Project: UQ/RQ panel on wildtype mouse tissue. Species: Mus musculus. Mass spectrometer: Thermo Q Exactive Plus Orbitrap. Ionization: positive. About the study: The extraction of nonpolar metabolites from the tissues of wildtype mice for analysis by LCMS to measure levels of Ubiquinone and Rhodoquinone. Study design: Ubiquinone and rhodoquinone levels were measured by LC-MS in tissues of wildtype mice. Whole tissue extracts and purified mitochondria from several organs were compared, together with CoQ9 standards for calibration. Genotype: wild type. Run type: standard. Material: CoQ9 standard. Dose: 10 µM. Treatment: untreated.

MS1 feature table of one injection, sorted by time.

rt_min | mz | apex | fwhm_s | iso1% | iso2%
1.04 | 603.5 | 7.3e3 | 3 | - | -
1.04 | 645.5 | 7.0e3 | 5 | - | -
1.05 | 634.5 | 2.4e4 | 1 | - | -
1.05 | 680.5 | 1.8e4 | 10 | - | -
1.05 | 789.6 | 8.9e3 | 1 | - | -
1.05 | 644.5 | 2.0e4 | 5 | - | -
1.07 | 790.6 | 1.1e4 | 15 | - | -
1.07 | 629.5 | 1.3e4 | 1 | - | -
1.08 | 909.5 | 9.3e3 | 9 | - | -
1.08 | 600.5 | 1.8e4 | 3 | 41 | -
1.09 | 648.5 | 1.8e4 | 2 | 33 | -
1.09 | 666.4 | 7.2e3 | 6 | - | -
1.10 | 607.5 | 9.3e3 | 2 | - | -
1.10 | 603.5 | 9.0e3 | 2 | - | -
1.10 | 702.5 | 7.1e3 | 2 | 55 | -
1.11 | 622.4 | 7.0e3 | 2 | - | -
1.11 | 607.9 | 8.8e3 | 3 | - | -
1.11 | 702.5 | 7.2e3 | 1 | - | -
1.12 | 814.6 | 8.6e3 | 2 | - | -
1.12 | 607.5 | 1.3e4 | 2 | - | -
1.14 | 610.2 | 8.0e3 | 3 | - | -
1.14 | 773.5 | 1.4e4 | 1 | - | -
1.15 | 603.5 | 7.9e3 | 2 | 47 | -
1.16 | 658.5 | 1.2e4 | 5 | - | -
1.17 | 701.4 | 7.7e3 | 1 | - | -
1.18 | 610.2 | 9.6e3 | 3 | - | -
1.18 | 603.5 | 7.3e3 | 2 | - | -
1.18 | 637.0 | 7.5e3 | 3 | - | -
1.18 | 636.5 | 1.6e4 | 3 | - | -
1.20 | 614.5 | 1.6e4 | 4 | 36 | -
1.20 | 815.7 | 2.0e4 | 23 | - | -
1.21 | 603.5 | 8.2e3 | 2 | - | -
1.21 | 733.5 | 7.5e3 | 1 | - | -
1.22 | 787.6 | 1.0e4 | 19 | - | -
1.22 | 814.6 | 9.9e3 | 9 | - | -
1.23 | 603.5 | 8.3e3 | 2 | - | -
1.25 | 666.0 | 9.3e3 | 3 | - | -
1.26 | 909.5 | 1.0e4 | 3 | - | -
1.29 | 909.5 | 8.7e3 | 2 | - | -
1.29 | 603.5 | 8.9e3 | 5 | - | -
1.30 | 644.5 | 8.2e3 | 1 | - | -
1.32 | 760.6 | 2.9e4 | 7 | 48 | 24
1.32 | 686.2 | 1.1e4 | 39 | - | -
1.33 | 836.5 | 1.2e4 | 22 | - | -
1.34 | 603.5 | 8.3e3 | 2 | - | -
1.34 | 600.5 | 7.3e3 | 20 | - | -
1.34 | 816.7 | 1.2e4 | 74 | - | -
1.34 | 621.4 | 1.0e4 | 8 | 29 | -
1.35 | 787.6 | 8.9e3 | 2 | - | -
1.37 | 716.6 | 1.3e4 | 3 | 49 | -
1.37 | 758.2 | 1.4e4 | 39 | - | -
1.37 | 694.5 | 9.8e3 | 3 | - | -
1.39 | 634.5 | 1.2e4 | 8 | - | -
1.39 | 695.0 | 7.0e3 | 7 | - | -
1.40 | 787.6 | 1.0e4 | 9 | - | -
1.41 | 680.5 | 1.4e4 | 2 | - | -
1.41 | 672.5 | 1.8e4 | 3 | - | -
1.42 | 760.6 | 2.5e4 | 12 | - | -
1.45 | 814.6 | 8.1e3 | 5 | - | -
1.47 | 680.5 | 1.5e4 | 4 | - | -
1.48 | 909.5 | 1.0e4 | 16 | - | -
1.49 | 723.5 | 9.1e3 | 4 | - | -
1.49 | 789.6 | 9.6e3 | 18 | - | -
1.50 | 814.6 | 9.3e3 | 6 | - | -
1.52 | 905.6 | 1.6e4 | 14 | - | -
1.52 | 614.4 | 8.7e3 | 3 | - | -
1.53 | 633.3 | 1.4e4 | 2 | - | -
1.54 | 647.5 | 3.2e4 | 2 | 50 | -
1.54 | 742.5 | 9.6e3 | 2 | - | -
1.61 | 603.5 | 7.9e3 | 4 | - | -
1.61 | 791.6 | 9.9e3 | 4 | 62 | -
1.61 | 787.6 | 9.1e3 | 5 | - | -
1.62 | 836.5 | 1.2e4 | 21 | - | -
1.62 | 730.6 | 8.8e3 | 5 | 48 | -
1.62 | 814.6 | 7.4e3 | 2 | - | -
1.62 | 784.6 | 7.3e3 | 11 | - | -
1.63 | 603.5 | 8.2e3 | 2 | - | -
1.64 | 814.6 | 8.9e3 | 4 | - | -
1.65 | 760.6 | 2.3e4 | 3 | - | -
1.65 | 909.5 | 1.1e4 | 5 | - | -
1.65 | 833.2 | 7.2e3 | 50 | - | -
1.65 | 686.5 | 7.4e3 | 2 | - | -
1.66 | 815.7 | 1.9e4 | 17 | - | -
1.67 | 603.5 | 8.4e3 | 1 | - | -
1.68 | 686.5 | 9.2e3 | 2 | 44 | -
1.69 | 603.5 | 1.0e4 | 2 | - | -
1.70 | 686.5 | 9.4e3 | 2 | - | -
1.72 | 814.6 | 7.2e3 | 2 | - | -
1.73 | 605.5 | 7.8e3 | 1 | - | -
1.74 | 815.7 | 1.9e4 | 3 | - | -
1.74 | 836.5 | 1.3e4 | 9 | - | -
1.74 | 642.5 | 8.4e3 | 3 | - | -
1.75 | 909.5 | 1.2e4 | 8 | - | -
1.75 | 603.5 | 8.2e3 | 2 | - | -
1.75 | 634.5 | 1.2e4 | 17 | - | -
1.75 | 685.4 | 1.1e4 | 1 | - | -
1.76 | 815.7 | 1.7e4 | 1 | - | -
1.76 | 603.5 | 1.0e4 | 2 | - | -
1.76 | 642.5 | 1.2e4 | 1 | - | -
1.77 | 703.5 | 7.2e3 | 3 | - | -
